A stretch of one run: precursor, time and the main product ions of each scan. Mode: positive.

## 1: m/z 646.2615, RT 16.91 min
57.0692[21]
80.9497[26]
89.0582[25]
109.0998[21]
155.1272[31]
236.2064[13]
324.2032[17]
334.3032[22]
372.1663[13]
431.4527[22]
492.9395[39]
497.1479[22]
597.7839[25]
646.2584[100]

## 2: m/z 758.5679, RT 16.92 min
86.0983[15]
88.1022[7]
146.9832[23]
184.0745[100]
478.3277[6]
504.3414[5]
553.5085[8]
574.4948[6]
575.4953[18]
699.4865[18]
758.5616[34]

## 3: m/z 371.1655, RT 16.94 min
67.0530[13]
71.0839[28]
82.0730[13]
106.0725[11]
129.1083[10]
147.1189[9]
161.1347[10]
162.1364[16]
162.9450[9]
215.1759[8]
245.2216[9]
353.3661[10]
362.2607[22]
371.1641[100]

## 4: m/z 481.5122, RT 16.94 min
57.0695[2]
71.0876[9]
111.1155[3]
184.0740[3]
186.2211[13]
229.2277[4]
242.2827[7]
270.3161[13]
282.0446[2]
299.0064[2]
309.2466[2]
373.2466[2]
412.8836[2]
481.5122[100]

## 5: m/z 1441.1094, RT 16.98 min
86.0940[3]
104.1079[4]
184.0746[62]
185.0770[4]
706.5384[22]
707.5420[22]
734.5714[21]
735.5778[17]
1441.1057[100]

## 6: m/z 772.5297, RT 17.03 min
184.0722[1]
376.3189[2]
470.8421[1]
613.7783[1]
713.4467[1]
723.4749[1]
740.6581[1]
749.7635[1]
755.6079[1]
757.5875[2]
760.5850[1]
763.6437[1]
772.5289[100]

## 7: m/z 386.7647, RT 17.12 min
85.1019[4]
86.0972[12]
163.0150[6]
166.0611[6]
281.2662[6]
290.1295[4]
293.1791[4]
295.1955[100]
296.1982[12]

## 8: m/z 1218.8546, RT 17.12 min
732.5559[2]
733.5604[2]
734.5729[41]
1209.3129[3]
1218.8550[100]

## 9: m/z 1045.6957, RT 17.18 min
59.0493[5]
146.9811[7]
573.4845[6]
574.4866[10]
697.4829[8]
698.4812[13]
756.5530[41]
757.5576[100]
1045.6938[39]

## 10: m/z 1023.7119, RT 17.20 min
86.0974[13]
146.9821[10]
184.0741[9]
478.3336[11]
574.4898[5]
698.4829[22]
756.5524[45]
757.5573[100]

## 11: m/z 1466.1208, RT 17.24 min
86.0952[5]
184.0739[59]
185.0750[4]
732.5535[38]
733.5646[5]
734.5705[40]
735.5870[3]
760.5881[5]
1466.1206[100]

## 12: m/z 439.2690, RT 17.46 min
267.1208[2]
327.1432[45]
351.2121[2]
383.2082[6]
433.3392[3]
439.2685[100]

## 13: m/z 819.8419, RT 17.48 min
57.0709[8]
268.3024[8]
341.3534[74]
479.4951[100]
480.4938[5]

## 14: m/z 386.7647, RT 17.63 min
295.1948[5]
296.2000[1]
308.2630[1]
355.2550[1]
386.7645[100]

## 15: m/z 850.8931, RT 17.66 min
59.0464[5]
369.3850[81]
370.3891[63]
371.3883[4]
481.5137[46]
482.5157[100]
483.5187[8]
819.5270[4]

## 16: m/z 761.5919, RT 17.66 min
184.0743[100]
185.0768[10]
761.5889[12]

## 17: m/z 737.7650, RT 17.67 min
184.0738[36]
185.0772[13]
186.0782[16]
369.3859[100]

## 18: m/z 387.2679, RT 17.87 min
86.0969[16]
125.0004[7]
163.0174[5]
295.1965[100]
296.1995[16]

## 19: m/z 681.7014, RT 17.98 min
57.0691[7]
81.0661[5]
86.0950[5]
165.0912[6]
214.2573[6]
313.3232[91]
369.3857[100]
372.8357[4]
478.3272[5]
552.3380[8]
595.9998[5]
608.3947[8]
649.4995[4]
664.4597[16]

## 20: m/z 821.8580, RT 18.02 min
70.0645[18]
71.0843[17]
369.3837[77]
453.4803[100]
464.2709[16]
478.3277[39]
478.3502[22]
520.2950[17]
524.2823[18]
551.4997[26]
617.9230[15]
754.5442[21]
756.5538[18]
776.4825[14]

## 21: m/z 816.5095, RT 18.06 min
476.3169[16]
478.3271[25]
495.9720[14]
549.4946[11]
560.2743[18]
649.7662[8]
697.4708[8]
734.8206[8]
756.5435[10]
758.5603[10]
770.5016[16]
770.5342[9]
800.8181[11]
816.5095[100]

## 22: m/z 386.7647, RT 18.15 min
71.0725[7]
86.0973[7]
293.1789[6]
294.1815[5]
295.1959[100]
296.2001[12]

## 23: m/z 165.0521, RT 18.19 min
88.9678[4]
131.9519[4]
132.9029[23]
132.9580[100]
133.0293[8]
147.0066[7]
147.0412[6]
165.0509[66]

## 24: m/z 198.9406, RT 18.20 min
58.0648[17]
84.9603[100]
88.9523[32]
105.0103[15]
112.0754[14]
124.9416[13]
134.9566[20]
135.0179[13]
150.9680[32]
150.9972[14]
166.9559[46]
166.9774[19]
180.9713[23]
181.0090[18]

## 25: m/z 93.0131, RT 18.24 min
60.9504[3]
60.9874[2]
62.9919[3]
64.9375[2]
75.0005[2]
84.9607[12]
93.0132[100]

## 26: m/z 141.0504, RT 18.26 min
64.9358[9]
75.0011[6]
76.9275[50]
76.9992[26]
79.0141[100]
82.9617[25]
84.9607[8]
94.9629[8]
96.9289[13]
105.0076[8]
107.0094[19]
109.0251[68]
118.9226[7]
134.9408[15]

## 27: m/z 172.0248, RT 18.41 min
111.9908[3]
125.9818[6]
128.0594[11]
128.0785[2]
135.9394[2]
139.9403[15]
139.9712[5]
140.0069[4]
148.9129[3]
153.9952[22]
154.0323[3]
154.9781[4]
172.0255[100]

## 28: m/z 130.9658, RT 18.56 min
84.9600[100]
86.9741[17]
98.9832[6]
100.9321[6]
102.9385[7]
113.0074[8]
130.9661[88]

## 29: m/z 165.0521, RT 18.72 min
56.9421[41]
84.9594[28]
86.9536[76]
87.9536[14]
88.9691[85]
100.9333[100]
103.0144[33]
116.9921[20]
117.0299[51]
132.9021[35]
132.9593[23]
133.9079[12]
146.9603[23]
147.0063[14]

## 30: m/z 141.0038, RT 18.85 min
76.9321[5]
79.0132[9]
97.0811[12]
108.9537[45]
109.0249[74]
112.9856[9]
116.9866[7]
120.9761[11]
123.0027[55]
131.9526[24]
141.0042[100]

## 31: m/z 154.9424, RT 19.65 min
76.9987[6]
80.9917[4]
84.9585[10]
109.0234[8]
118.9203[6]
122.9310[13]
123.0036[74]
124.9627[7]
126.9485[4]
127.0357[11]
136.9313[100]
136.9821[7]
154.9389[23]

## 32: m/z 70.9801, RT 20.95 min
70.9797[13]
71.0492[100]
71.1008[1]

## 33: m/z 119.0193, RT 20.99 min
62.9814[5]
74.9530[5]
86.9550[10]
90.9839[4]
100.9317[20]
101.0089[100]
119.0192[13]

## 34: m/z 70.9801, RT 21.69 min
50.0005[7]
50.0225[2]
56.9642[8]
70.9804[100]

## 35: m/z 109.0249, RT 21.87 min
76.9970[3]
79.0123[25]
80.9441[4]
80.9937[18]
86.9537[6]
90.8989[2]
90.9786[38]
107.0059[11]
109.0245[100]

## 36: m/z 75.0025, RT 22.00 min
58.5818[4]
60.9868[7]
65.9782[15]
75.0021[100]

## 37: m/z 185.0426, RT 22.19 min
110.9556[6]
122.9710[7]
134.9573[12]
152.9471[15]
152.9792[31]
154.9804[4]
156.9248[8]
161.9421[6]
166.9413[28]
166.9655[71]
166.9943[100]
185.0419[59]

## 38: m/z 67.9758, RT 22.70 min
56.9633[6]
58.9701[100]
59.4698[20]
67.9755[61]

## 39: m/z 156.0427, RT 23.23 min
56.9665[27]
68.9807[13]
78.9834[24]
84.9611[20]
89.9709[57]
90.0158[4]
96.9982[16]
112.0512[63]
112.8967[18]
120.9519[12]
137.9114[40]
137.9242[24]
146.9142[12]
156.0436[100]

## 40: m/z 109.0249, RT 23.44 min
58.9523[6]
62.9812[6]
76.9271[8]
76.9938[3]
79.0136[19]
80.9368[2]
80.9474[3]
80.9911[20]
90.9813[10]
94.9661[6]
95.0070[8]
99.9544[10]
107.0081[3]
109.0248[100]

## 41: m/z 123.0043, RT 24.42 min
84.9592[3]
90.9054[5]
90.9775[3]
94.9566[13]
95.0078[51]
104.9742[10]
105.0044[12]
123.0041[100]

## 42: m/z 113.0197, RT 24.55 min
64.9972[5]
68.9822[24]
76.9268[9]
84.9594[23]
87.9379[4]
89.9679[8]
95.0084[100]
103.9734[14]
113.0188[91]

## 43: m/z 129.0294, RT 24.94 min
55.0533[11]
56.9420[100]
58.9601[5]
68.9829[41]
72.9354[10]
74.9317[14]
83.0084[27]
84.9594[11]
85.0106[5]
92.9714[6]
97.0045[57]
100.9345[16]
100.9516[12]
109.0261[5]

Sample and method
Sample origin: Mus musculus
Mass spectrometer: 6545 Q-TOF LC/MS
Study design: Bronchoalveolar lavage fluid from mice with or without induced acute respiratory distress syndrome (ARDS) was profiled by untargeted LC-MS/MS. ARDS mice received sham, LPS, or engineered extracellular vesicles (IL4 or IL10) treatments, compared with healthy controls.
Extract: chloroform-methanol-water (1:3:1)
Latitude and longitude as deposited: 40.00 N, 83.02 W
Material: bronchoalveolar lavage fluid
Treatment: ARDS, sham treatment
Health: ARDS
Title: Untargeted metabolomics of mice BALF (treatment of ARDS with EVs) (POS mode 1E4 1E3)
